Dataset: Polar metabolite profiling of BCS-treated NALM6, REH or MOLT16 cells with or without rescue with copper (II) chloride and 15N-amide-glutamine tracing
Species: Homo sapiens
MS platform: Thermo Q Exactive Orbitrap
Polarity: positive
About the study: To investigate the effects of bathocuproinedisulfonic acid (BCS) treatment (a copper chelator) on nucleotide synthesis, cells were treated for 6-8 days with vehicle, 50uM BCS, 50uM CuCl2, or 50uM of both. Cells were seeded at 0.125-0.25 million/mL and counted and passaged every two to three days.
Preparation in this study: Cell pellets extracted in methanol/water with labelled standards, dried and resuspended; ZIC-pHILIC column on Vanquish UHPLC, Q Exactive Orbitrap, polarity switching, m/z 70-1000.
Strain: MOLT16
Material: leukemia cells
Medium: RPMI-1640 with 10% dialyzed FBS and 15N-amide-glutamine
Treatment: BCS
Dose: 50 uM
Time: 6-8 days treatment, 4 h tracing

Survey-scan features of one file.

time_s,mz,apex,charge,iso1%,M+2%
481,205.082,3.7e5,-,-,-
481,421.108,1.2e5,-,-,-
481,370.073,1.1e5,-,-,-
482,403.097,8.8e5,1,21,-
482,393.112,1.4e5,-,-,-
482,380.117,1.3e5,-,-,-
482,234.061,1.2e5,-,-,-
482,468.070,1.2e5,-,-,-
483,261.107,9.4e5,-,-,-
483,173.092,7.4e5,-,-,-
483,346.086,6.3e5,-,-,-
483,448.119,5.4e5,-,-,-
483,367.016,5.3e5,-,-,-
483,348.091,3.7e5,-,-,-
483,374.118,1.9e5,-,-,-
483,242.113,1.8e5,-,-,-
483,220.101,1.7e5,-,-,-
483,395.070,1.6e5,-,-,-
483,424.108,1.4e5,-,-,-
483,395.128,1.4e5,-,-,-
483,597.971,9.9e4,-,-,-
485,304.113,7.9e5,-,-,-
485,417.113,6.8e5,1,18,-
485,247.128,1.9e5,-,-,-
485,74.024,1.6e5,-,-,-
485,146.081,1.4e5,-,-,-
485,459.070,1.3e5,-,-,-
485,246.079,9.8e4,-,-,-
486,520.105,3.8e5,-,-,-
486,402.093,2.3e5,-,-,-
486,422.031,2.2e5,-,-,-
486,154.044,1.8e5,-,-,-
486,373.023,1.6e5,-,-,-
488,307.039,3.5e5,-,-,-
488,810.130,3.3e5,-,-,-
488,237.108,3.1e5,-,-,-
488,136.112,2.1e5,-,-,-
489,376.133,3.6e5,-,-,-
489,167.053,1.9e5,-,-,-
489,229.062,1.7e5,-,-,-
491,230.065,7.7e5,-,-,-
491,375.082,3.8e5,-,-,-
491,243.047,3.7e5,-,-,-
491,186.053,3.4e5,-,-,-
491,109.040,3.2e5,-,-,-
491,384.091,3.1e5,-,-,-
491,168.043,1.7e5,-,-,-
491,207.061,1.7e5,-,-,-
491,229.199,1.5e5,-,-,-
491,313.065,1.5e5,-,-,-
491,426.986,1.3e5,-,-,-
492,216.050,5.3e5,-,-,-
492,81.045,2.6e5,-,-,-
492,221.065,1.6e5,-,-,-
492,130.159,1.1e5,-,-,-
494,286.102,7.7e5,-,-,-
494,204.064,7.6e5,-,-,-
494,271.092,7.4e5,-,-,-
494,149.035,6.8e5,-,-,-
494,295.112,4.7e5,-,-,-
494,123.041,2.5e5,-,-,-
494,301.065,1.9e5,-,-,-
494,442.108,1.7e5,-,-,-
494,163.072,1.7e5,-,-,-
494,306.128,1.6e5,-,-,-
494,174.059,1.6e5,-,-,-
494,194.118,1.3e5,-,-,-
494,357.091,1.2e5,-,-,-
494,462.135,1.1e5,-,-,-
495,192.041,8.1e5,-,-,-
495,356.107,3.6e5,-,-,-
495,269.039,3.6e5,-,-,-
495,151.050,2.7e5,-,-,-
495,344.089,2.4e5,-,-,-
495,279.117,2.3e5,-,-,-
495,426.096,2.0e5,-,-,-
495,543.158,1.6e5,-,-,-
495,290.240,1.2e5,-,-,-
495,368.107,1.2e5,-,-,-
497,269.076,4.3e5,-,-,-
497,347.088,3.8e5,-,-,-
497,332.107,2.9e5,-,-,-
497,359.038,2.7e5,-,-,-
497,280.114,2.5e5,-,-,-
497,88.039,1.8e5,-,-,-
497,192.066,1.8e5,-,-,-
497,388.134,1.5e5,-,-,-
497,95.060,1.2e5,-,-,-
497,306.013,1.1e5,-,-,-
498,160.061,7.2e5,-,-,-
498,180.087,5.8e5,-,-,-
498,300.993,4.3e5,-,-,-
498,438.099,4.0e5,-,-,-
498,112.039,3.5e5,-,-,-
498,129.066,2.4e5,-,-,-
498,231.110,2.1e5,-,-,-
498,334.112,2.1e5,-,-,-
498,233.084,1.9e5,-,-,-
498,264.107,1.7e5,-,-,-
498,364.122,1.2e5,-,-,-
500,472.109,5.9e5,-,-,-
500,262.102,4.3e5,-,-,-
500,331.043,4.0e5,-,-,-
500,326.087,2.5e5,-,-,-
500,177.088,2.2e5,-,-,-
500,227.102,1.8e5,-,-,-
500,199.145,1.5e5,-,-,-
500,229.957,1.4e5,-,-,-
500,212.090,1.0e5,-,-,-
501,143.045,7.0e5,-,-,-
501,172.061,6.5e5,-,-,-
501,303.048,6.0e5,-,-,-
501,199.072,5.0e5,-,-,-
501,298.093,4.8e5,-,-,-
501,254.069,4.5e5,-,-,-
501,305.000,4.4e5,-,-,-
501,181.060,2.8e5,-,-,-
501,500.105,2.5e5,-,-,-
501,177.051,2.5e5,-,-,-
501,272.087,2.3e5,-,-,-
501,301.102,2.1e5,-,-,-
501,244.092,2.1e5,-,-,-
501,125.035,1.7e5,-,-,-
501,340.986,1.4e5,-,-,-
502,315.079,8.5e5,-,-,-
502,192.043,8.1e5,-,-,-
502,190.071,7.0e5,-,-,-
502,234.097,6.6e5,-,-,-
502,259.092,6.3e5,-,-,-
502,666.131,5.8e5,-,-,-
502,192.038,3.5e5,-,-,-
502,332.074,3.5e5,-,-,-
502,332.096,3.5e5,-,-,-
502,290.098,3.1e5,-,-,-
502,445.108,1.9e5,-,-,-
502,518.152,1.8e5,-,-,-
502,249.060,1.8e5,-,-,-
502,302.052,1.4e5,-,-,-
504,319.123,7.1e5,-,-,-
504,463.119,5.2e5,-,-,-
504,383.092,2.5e5,-,-,-
504,454.118,2.0e5,-,-,-
504,214.083,1.8e5,-,-,-
505,336.072,3.6e5,-,-,-
505,349.086,2.5e5,-,-,-
505,332.060,2.3e5,-,-,-
505,513.120,2.0e5,-,-,-
505,247.140,1.5e5,-,-,-
505,487.141,1.4e5,-,-,-
507,399.086,4.8e5,-,-,-
507,160.024,2.2e5,-,-,-
507,178.035,2.2e5,-,-,-
507,408.132,1.7e5,-,-,-
507,357.080,1.7e5,-,-,-
507,246.108,1.6e5,-,-,-
507,230.006,1.4e5,-,-,-
507,330.128,1.2e5,-,-,-
508,277.128,7.9e5,-,-,-
508,410.081,7.1e5,-,-,-
508,216.087,5.5e5,-,-,-
508,381.053,3.2e5,-,-,-
508,200.056,2.7e5,-,-,-
508,392.117,2.6e5,-,-,-
508,380.117,2.4e5,-,-,-
508,358.054,2.3e5,-,-,-
508,279.057,2.2e5,-,-,-
508,314.097,1.8e5,-,-,-
508,198.186,1.7e5,-,-,-
508,197.092,1.4e5,-,-,-
510,333.092,8.2e5,-,-,-
510,204.050,6.9e5,-,-,-
510,261.071,6.7e5,-,-,-
510,140.034,6.1e5,-,-,-
510,223.092,5.7e5,-,-,-
510,206.102,4.7e5,-,-,-
510,147.077,4.0e5,-,-,-
510,193.048,4.0e5,-,-,-
510,291.081,3.8e5,-,-,-
510,397.072,3.6e5,-,-,-
510,147.040,3.2e5,-,-,-
510,280.102,3.0e5,-,-,-
510,345.102,3.0e5,-,-,-
510,241.082,2.8e5,-,-,-
510,270.060,2.3e5,-,-,-
510,267.118,2.2e5,-,-,-
510,482.094,1.7e5,-,-,-
510,192.069,1.6e5,-,-,-
510,124.039,1.6e5,-,-,-
511,164.056,9.2e5,-,-,-
511,142.050,8.9e5,-,-,-
511,288.070,8.3e5,-,-,-
511,150.076,8.0e5,-,-,-
511,302.097,7.8e5,-,-,-
511,346.122,5.4e5,-,-,-
511,291.051,5.1e5,-,-,-
511,243.060,4.5e5,-,-,-
511,308.077,3.0e5,-,-,-
511,234.077,2.8e5,-,-,-
511,335.107,2.7e5,-,-,-
511,378.102,2.7e5,-,-,-
511,256.263,2.3e5,-,-,-
511,313.033,2.2e5,-,-,-
511,431.111,2.1e5,-,-,-
511,401.213,2.0e5,-,-,-
511,207.061,2.0e5,-,-,-
511,320.096,1.9e5,-,-,-
511,284.097,1.9e5,-,-,-
511,167.034,1.9e5,-,-,-
511,402.113,1.8e5,-,-,-
511,379.085,1.8e5,-,-,-
511,138.055,1.7e5,-,-,-
511,663.452,1.6e5,-,-,-
511,357.139,1.5e5,-,-,-
511,249.079,1.4e5,-,-,-
513,208.082,9.0e5,-,-,-
513,210.061,8.2e5,-,-,-
513,316.063,7.6e5,-,-,-
513,255.060,6.9e5,-,-,-
513,337.030,4.9e5,-,-,-
513,176.056,4.4e5,-,-,-
513,488.151,4.1e5,-,-,-
513,183.077,3.8e5,-,-,-
513,158.045,3.7e5,-,-,-
513,195.062,3.2e5,-,-,-
513,228.062,3.0e5,-,-,-
513,404.128,2.9e5,-,-,-
513,186.040,2.9e5,-,-,-
513,401.067,2.9e5,-,-,-
513,339.101,2.8e5,-,-,-
513,363.082,2.7e5,-,-,-
513,292.065,2.7e5,-,-,-
513,357.072,2.7e5,-,-,-
513,188.056,2.5e5,-,-,-
513,337.075,2.1e5,-,-,-
513,180.050,2.0e5,-,-,-
513,451.118,1.9e5,-,-,-
513,365.117,1.7e5,-,-,-
513,423.123,1.6e5,-,-,-
513,197.045,1.6e5,-,-,-
513,353.098,1.4e5,-,-,-
514,265.102,9.5e5,-,-,-
514,268.102,8.7e5,-,-,-
514,292.113,7.6e5,-,-,-
514,364.097,6.7e5,-,-,-
514,318.080,6.4e5,-,-,-
514,346.056,6.0e5,-,-,-
514,464.083,4.1e5,-,-,-
514,218.066,4.0e5,-,-,-
514,337.088,3.7e5,-,-,-
514,297.068,3.6e5,-,-,-
514,234.060,3.5e5,-,-,-
514,513.146,3.3e5,-,-,-
514,354.082,3.2e5,-,-,-
514,196.061,2.9e5,-,-,-
514,260.087,2.5e5,-,-,-
514,354.101,2.5e5,-,-,-
514,118.050,2.3e5,-,-,-
514,129.018,2.3e5,-,-,-
514,343.073,2.2e5,-,-,-
514,291.118,2.2e5,-,-,-
514,314.084,2.2e5,-,-,-
514,345.041,2.2e5,-,-,-
514,362.107,2.1e5,-,-,-
514,373.103,1.9e5,-,-,-
514,372.138,1.9e5,-,-,-
514,320.107,1.9e5,-,-,-
514,222.061,1.7e5,-,-,-
514,212.103,1.5e5,-,-,-
514,433.090,1.3e5,-,-,-
516,209.077,9.5e5,-,-,-
516,146.045,8.4e5,-,-,-
516,319.063,6.1e5,-,-,-
516,175.072,5.9e5,-,-,-
516,469.038,4.3e5,-,-,-
516,368.037,4.3e5,-,-,-
516,364.067,4.3e5,-,-,-
516,239.139,4.2e5,-,-,-
516,347.057,3.9e5,-,-,-
516,157.013,3.5e5,-,-,-
516,274.091,3.5e5,-,-,-
516,291.068,3.1e5,-,-,-
516,189.051,3.0e5,-,-,-
516,369.021,2.9e5,-,-,-
516,456.070,2.7e5,-,-,-
516,301.052,2.6e5,-,-,-
516,228.050,2.4e5,-,-,-
516,338.340,2.2e5,-,-,-
516,345.091,2.1e5,-,-,-
516,415.081,2.0e5,-,-,-
516,433.330,1.9e5,-,-,-
516,345.060,1.8e5,-,-,-
516,363.102,1.6e5,-,-,-
517,719.054,8.3e5,-,-,-
517,342.042,6.6e5,-,-,-
517,405.113,6.5e5,-,-,-
517,184.024,5.5e5,-,-,-
517,177.044,5.4e5,-,-,-
517,179.041,5.1e5,-,-,-
517,128.034,4.6e5,-,-,-
517,285.046,4.2e5,-,-,-
517,393.049,4.1e5,-,-,-
517,287.043,3.4e5,-,-,-
517,395.045,2.9e5,-,-,-
517,375.090,2.5e5,-,-,-
517,351.102,2.2e5,-,-,-
517,328.112,2.2e5,-,-,-
517,324.091,2.1e5,-,-,-
517,389.055,2.1e5,-,-,-
517,545.126,1.9e5,-,-,-
517,79.229,1.9e5,-,-,-
517,342.101,1.8e5,-,-,-
517,276.194,1.7e5,-,-,-
517,495.063,1.7e5,-,-,-
517,350.070,1.7e5,-,-,-
517,680.474,1.6e5,-,-,-
517,432.123,1.4e5,-,-,-
518,444.055,8.4e5,-,-,-
518,448.049,7.5e5,-,-,-
518,499.056,7.0e5,-,-,-
518,391.052,5.1e5,-,-,-
518,340.075,4.9e5,-,-,-
518,501.054,4.7e5,-,-,-
518,707.071,4.6e5,-,-,-
518,497.059,4.5e5,-,-,-
518,442.058,3.6e5,-,-,-
518,103.058,3.0e5,-,-,-
518,144.029,2.8e5,-,-,-
518,721.051,2.7e5,-,-,-
518,283.048,2.7e5,-,-,-
518,174.998,2.6e5,-,-,-
518,503.051,2.5e5,-,-,-
518,396.112,2.1e5,-,-,-
518,150.128,2.0e5,-,-,-
518,181.038,2.0e5,-,-,-
518,240.050,1.9e5,-,-,-
518,352.086,1.8e5,-,-,-
518,182.045,1.8e5,-,-,-
518,265.066,1.6e5,-,-,-
518,353.117,1.4e5,-,-,-
520,349.123,6.4e5,-,-,-
520,338.097,4.3e5,-,-,-
520,111.019,4.1e5,-,-,-
520,124.073,3.9e5,-,-,-
520,170.045,3.4e5,-,-,-
520,332.145,3.1e5,-,-,-
520,218.113,2.7e5,-,-,-
520,149.035,2.3e5,-,-,-
520,531.157,1.8e5,-,-,-
520,310.111,1.8e5,-,-,-
520,163.133,1.5e5,-,-,-
521,411.120,9.1e5,-,-,-
521,197.056,7.9e5,-,-,-
521,98.984,3.5e5,-,-,-
521,310.124,3.3e5,-,-,-
521,204.064,3.1e5,-,-,-
521,194.085,2.3e5,-,-,-
521,458.122,2.0e5,-,-,-
521,321.128,1.6e5,-,-,-
523,290.239,1.7e5,-,-,-
523,424.144,1.6e5,-,-,-
524,241.022,2.2e5,-,-,-
524,283.108,1.4e5,-,-,-
524,228.232,1.2e5,-,-,-
524,315.173,1.0e5,-,-,-
526,284.105,6.3e5,-,-,-
526,322.123,5.2e5,-,-,-
526,180.113,4.2e5,-,-,-
526,294.108,3.5e5,-,-,-
526,676.058,1.4e5,-,-,-
526,181.050,1.2e5,-,-,-
527,106.086,5.7e5,-,-,-
527,296.064,4.9e5,-,-,-
527,159.076,2.7e5,-,-,-
527,444.378,2.0e5,-,-,-
527,71.072,1.8e5,-,-,-
527,227.055,1.6e5,-,-,-
527,123.092,1.3e5,-,-,-
527,306.099,8.9e4,-,-,-
529,98.984,7.9e5,-,-,-
529,432.142,7.8e5,-,-,-
529,94.062,7.5e5,-,-,-
529,86.096,6.6e5,-,-,-
529,135.096,4.5e5,-,-,-
529,252.120,4.4e5,-,-,-
529,261.059,2.5e5,-,-,-
529,189.196,2.3e5,-,-,-
529,393.101,2.0e5,-,-,-
529,139.123,1.6e5,-,-,-
529,237.163,1.2e5,-,-,-
529,391.062,1.0e5,-,-,-
529,332.108,1.0e5,-,-,-
530,515.213,6.7e5,-,-,-
530,71.073,6.6e5,-,-,-
530,314.107,4.6e5,-,-,-
530,166.062,2.9e5,-,-,-
530,240.099,2.4e5,-,-,-
530,199.060,2.2e5,-,-,-
530,612.167,2.0e5,-,-,-
530,288.055,1.8e5,-,-,-
530,221.018,1.7e5,-,-,-
